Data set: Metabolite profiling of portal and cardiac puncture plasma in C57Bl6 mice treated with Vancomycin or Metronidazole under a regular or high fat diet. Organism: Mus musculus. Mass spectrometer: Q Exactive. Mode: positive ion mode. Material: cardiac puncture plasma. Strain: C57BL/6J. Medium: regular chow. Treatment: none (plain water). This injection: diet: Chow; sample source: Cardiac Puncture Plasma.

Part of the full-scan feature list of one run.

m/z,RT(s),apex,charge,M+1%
255.157,111,1.2e7,1,13
290.194,111,6.8e6,1,15
301.198,112,2.2e7,1,16
319.209,112,1.2e7,1,20
215.126,112,6.0e6,1,11
460.213,112,5.6e6,1,25
241.142,112,4.9e6,1,16
233.137,112,3.4e6,1,10
259.152,112,4.1e7,1,14
276.178,112,3.9e6,1,15
265.001,113,2.6e7,1,3
199.095,113,1.1e7,1,11
216.122,113,1.6e7,1,10
287.183,113,1.2e8,1,16
201.111,113,4.6e6,-,-
327.175,113,4.6e6,1,16
202.106,113,4.8e7,1,10
305.193,113,1.3e7,1,17
185.080,113,6.6e6,1,10
322.220,113,5.1e6,1,16
159.064,113,3.6e6,1,9
245.137,114,4.7e7,1,13
262.163,114,6.9e6,1,13
315.131,114,4.0e6,1,20
187.095,114,1.1e8,1,10
273.168,114,8.6e7,1,15
169.085,114,5.1e7,1,10
204.122,114,3.3e7,1,10
151.074,114,2.7e7,1,8
123.080,114,2.2e7,1,9
141.090,114,5.7e6,1,9
308.204,114,4.3e6,1,13
213.111,115,2.1e7,1,11
230.137,115,5.6e6,1,15
231.121,115,1.6e7,1,13
291.178,115,7.4e6,1,18
686.463,116,4.0e7,1,39
227.126,116,2.1e7,1,14
372.125,116,1.0e7,1,18
217.106,116,8.8e6,1,11
402.085,116,2.9e6,1,18
271.152,116,2.8e6,1,23
228.194,116,2.1e7,1,14
214.179,116,4.3e6,1,12
301.116,116,3.2e6,1,21
231.071,120,5.9e7,1,8
188.065,120,3.6e7,-,-
199.045,120,1.4e7,-,-
156.039,120,1.3e7,1,5
273.167,137,2.1e7,1,16
255.157,137,3.9e6,1,14
291.178,137,3.7e6,1,17
187.095,138,7.5e6,-,-
259.152,138,5.3e6,1,14
169.085,138,5.0e6,1,9
301.116,138,4.0e6,1,18
333.142,138,3.5e6,1,21
199.095,138,3.4e6,1,10
151.074,138,2.8e6,1,7
228.194,139,4.3e7,1,13
245.136,139,2.0e7,1,14
227.126,139,2.0e7,1,12
214.179,139,1.1e7,1,12
244.189,139,5.2e6,1,13
226.179,139,3.9e6,1,13
207.158,139,3.5e6,1,11
213.111,140,6.6e6,1,14
199.045,140,1.6e7,1,7
231.071,140,9.5e7,1,8
188.065,140,5.2e7,1,6
156.039,140,1.5e7,1,5
274.076,142,3.5e6,-,-
172.132,144,3.1e6,-,-
287.194,150,5.9e6,1,15
258.058,151,2.9e6,-,-
174.050,169,5.1e6,-,-
127.049,173,8.6e6,-,-
217.055,173,7.3e6,-,-
174.050,173,5.2e6,1,6
113.034,174,1.3e7,1,4
220.116,177,9.6e6,1,9
113.034,189,2.0e7,1,5
245.075,189,6.0e6,-,-
686.463,196,1.2e7,1,39
616.171,202,1.2e7,1,40
669.174,202,1.1e7,1,41
124.086,202,3.9e6,1,6
159.050,210,7.1e6,-,-
159.050,218,1.1e7,1,5
123.055,222,4.9e7,-,-
124.058,223,3.4e6,-,-
123.055,225,5.3e7,1,0
153.040,227,2.1e7,-,-
153.040,229,1.9e7,-,-
151.096,232,3.6e6,1,7
250.092,244,9.4e6,1,10
133.060,248,3.6e7,1,0
115.050,248,2.3e7,1,5
90.054,248,6.6e6,1,3
475.834,251,1.2e7,-,-
